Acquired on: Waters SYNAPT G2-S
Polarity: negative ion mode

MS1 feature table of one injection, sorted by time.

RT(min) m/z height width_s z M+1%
1.00 521.147 1.6e3 3 - -
1.00 225.051 1.3e3 4 - -
1.00 218.048 6.5e2 9 - -
1.00 109.029 5.9e2 9 - -
1.00 290.924 4.5e2 6 - -
1.02 689.081 7.2e3 3 - -
1.02 187.025 5.1e3 4 - -
1.02 219.008 4.5e3 5 - -
1.02 403.097 3.9e3 4 - -
1.02 302.134 3.1e3 4 - -
1.02 141.019 3.0e3 7 - -
1.02 101.024 2.4e3 5 - -
1.02 103.040 1.2e3 7 - -
1.02 141.965 1.1e3 10 - -
1.02 234.008 1.1e3 5 - -
1.02 204.052 9.5e2 7 - -
1.02 400.007 9.3e2 4 - -
1.02 258.062 9.0e2 5 - -
1.02 181.012 8.7e2 6 - -
1.02 417.032 7.6e2 7 - -
1.02 223.028 7.2e2 14 - -
1.02 250.038 6.9e2 5 - -
1.02 123.009 6.5e2 10 - -
1.02 277.054 5.9e2 5 - -
1.02 337.075 5.3e2 4 - -
1.02 126.056 5.0e2 19 - -
1.04 142.051 7.7e3 4 - -
1.04 470.091 7.4e3 5 1 17
1.04 243.061 6.7e3 4 - -
1.04 100.040 5.3e3 4 - -
1.04 173.082 4.8e3 3 - -
1.04 151.040 4.3e3 4 - -
1.04 622.169 4.0e3 3 - -
1.04 315.071 3.9e3 6 - -
1.04 472.146 3.8e3 4 1 26
1.04 187.072 3.7e3 7 - -
1.04 299.135 3.6e3 4 - -
1.04 259.045 3.6e3 3 - -
1.04 186.041 2.4e3 4 - -
1.04 177.040 2.2e3 6 - -
1.04 188.986 2.2e3 14 - -
1.04 383.118 2.0e3 4 - -
1.04 321.080 1.5e3 7 - -
1.04 273.951 1.0e3 8 - -
1.04 348.086 1.0e3 6 - -
1.04 115.004 9.0e2 5 - -
1.04 492.074 8.1e2 4 - -
1.04 570.113 8.0e2 5 - -
1.04 245.077 7.6e2 4 - -
1.04 292.084 6.8e2 11 - -
1.04 294.064 6.6e2 13 - -
1.04 297.021 6.3e2 16 - -
1.04 345.083 5.8e2 11 - -
1.05 329.051 6.8e3 4 1 17
1.05 271.009 4.6e3 4 - -
1.05 254.066 2.8e3 3 - -
1.05 227.019 2.3e3 5 - -
1.05 257.077 2.1e3 9 - -
1.05 183.029 1.7e3 11 - -
1.05 202.072 1.5e3 4 - -
1.05 159.066 1.4e3 4 - -
1.05 156.066 1.1e3 11 - -
1.05 167.021 8.3e2 9 - -
1.05 212.056 7.6e2 5 - -
1.05 274.986 6.2e2 8 - -
1.05 203.055 5.6e2 7 - -
1.05 290.087 5.5e2 16 - -
1.05 127.003 5.4e2 7 - -
1.05 261.006 4.8e2 6 - -
1.05 559.038 4.4e2 16 - -
1.07 381.047 7.3e3 4 - -
1.07 254.033 5.6e3 4 - -
1.07 231.098 4.6e3 4 - -
1.07 342.118 4.0e3 4 - -
1.07 551.158 2.7e3 5 - -
1.07 382.134 2.6e3 6 - -
1.07 160.061 2.6e3 3 - -
1.07 144.066 2.3e3 12 - -
1.07 364.124 1.8e3 7 - -
1.07 439.063 1.6e3 4 - -
1.07 138.019 1.2e3 7 - -
1.07 342.093 1.0e3 8 - -
1.07 391.088 7.9e2 10 - -
1.07 100.077 7.7e2 14 - -
1.07 312.071 7.6e2 11 - -
1.07 179.036 7.0e2 8 - -
1.07 127.040 6.2e2 7 - -
1.07 226.036 5.8e2 7 - -
1.07 154.051 4.7e2 5 - -
1.09 297.978 6.8e3 6 - -
1.09 282.004 6.8e3 5 - -
1.09 199.007 4.3e3 6 - -
1.09 180.066 4.2e3 6 - -
1.09 201.088 3.8e3 5 - -
1.09 217.035 3.7e3 6 - -
1.09 215.002 3.0e3 6 - -
1.09 192.052 2.8e3 4 - -
1.09 230.067 2.4e3 5 - -
1.09 173.987 2.4e3 7 - -
1.09 253.039 2.2e3 8 - -
1.09 217.976 2.2e3 6 - -
1.09 424.046 2.0e3 7 - -
1.09 218.067 2.0e3 11 - -
1.09 355.065 1.8e3 9 - -
1.09 295.059 1.4e3 4 - -
1.09 300.036 1.1e3 5 - -
1.09 168.030 8.6e2 8 - -
1.09 466.098 7.4e2 6 - -
1.09 239.067 6.6e2 7 - -
1.09 190.018 4.3e2 12 - -
1.11 310.095 2.8e3 6 - -
1.11 396.052 2.5e3 5 - -
1.11 234.991 2.3e3 4 - -
1.11 459.112 2.2e3 4 - -
1.11 199.024 2.2e3 7 - -
1.11 236.058 1.9e3 8 - -
1.11 257.028 1.7e3 5 - -
1.11 155.035 1.6e3 6 - -
1.11 327.129 1.6e3 6 - -
1.11 193.035 1.5e3 10 - -
1.11 221.006 1.1e3 5 - -
1.11 169.015 1.0e3 4 - -
1.11 465.086 8.5e2 7 - -
1.11 163.041 7.6e2 12 - -
1.11 276.017 5.8e2 7 - -
1.11 173.045 5.6e2 10 - -
1.11 353.047 4.8e2 11 - -
1.11 292.050 4.7e2 11 - -
1.13 200.056 4.3e3 9 - -
1.13 367.091 3.9e3 4 - -
1.13 295.102 3.4e3 6 - -
1.13 651.140 3.2e3 4 - -
1.13 254.989 2.3e3 8 - -
1.13 203.104 2.1e3 5 - -
1.13 258.043 1.5e3 8 - -
1.13 128.071 1.4e3 6 - -
1.13 340.065 1.1e3 8 - -
1.13 232.082 9.8e2 5 - -
1.13 325.052 8.7e2 5 - -
1.13 191.056 8.5e2 17 - -
1.13 515.121 8.0e2 9 - -
1.13 438.062 7.5e2 6 - -
1.13 280.048 6.7e2 24 - -
1.13 270.024 4.5e2 11 - -
1.15 357.085 5.4e3 6 - -
1.15 130.051 3.5e3 5 - -
1.15 286.002 3.2e3 3 - -
1.15 272.040 2.9e3 6 - -
1.15 497.111 2.7e3 6 - -
1.15 300.071 2.5e3 6 - -
1.15 188.002 1.7e3 4 - -
1.15 771.320 1.5e3 5 - -
1.15 533.151 1.4e3 7 - -
1.15 286.103 1.2e3 10 - -
1.15 160.040 1.0e3 5 - -
1.15 246.099 8.0e2 9 - -
1.15 513.190 7.7e2 5 - -
1.15 295.042 5.2e2 7 - -
1.15 533.064 4.7e2 4 - -
1.17 302.087 6.0e3 4 - -
1.17 402.992 4.6e3 6 - -
1.17 418.966 4.4e3 6 - -
1.17 204.087 2.0e3 3 - -
1.17 287.043 1.6e3 3 - -
1.17 165.056 1.4e3 3 - -
1.17 150.032 1.3e3 3 - -
1.17 407.026 1.3e3 5 - -
1.17 369.042 9.6e2 13 - -
1.17 323.037 8.8e2 8 - -
1.17 304.103 8.2e2 12 - -
1.17 262.039 5.4e2 16 - -
1.19 206.996 6.4e3 4 - -
1.19 167.035 2.6e3 7 - -
1.19 532.033 2.1e3 5 - -
1.19 222.043 1.5e3 7 - -
1.19 628.149 6.8e2 8 - -
1.19 459.959 5.9e2 7 - -
1.19 307.096 4.9e2 5 - -
1.19 209.026 4.7e2 7 - -
1.19 280.994 4.2e2 5 - -
1.20 267.108 5.8e3 4 - -
1.20 381.053 3.3e3 3 - -
1.20 346.054 2.7e3 3 - -
1.20 397.026 1.5e3 3 - -
1.20 335.043 1.2e3 5 - -
1.20 361.075 1.1e3 6 - -
1.20 234.044 7.3e2 6 - -
1.22 289.055 5.1e3 5 - -
1.22 403.096 3.2e3 4 - -
1.22 622.183 2.1e3 4 - -
1.22 226.988 1.4e3 12 - -
1.22 272.077 7.8e2 4 - -
1.22 283.088 6.2e2 5 - -
1.22 435.074 4.9e2 6 - -
1.22 342.964 4.6e2 7 - -
1.24 519.095 4.0e3 5 1 25
1.24 432.123 3.4e3 4 - -
1.24 172.061 2.2e3 4 - -
1.24 472.067 1.9e3 3 - -
1.24 252.029 1.8e3 4 - -
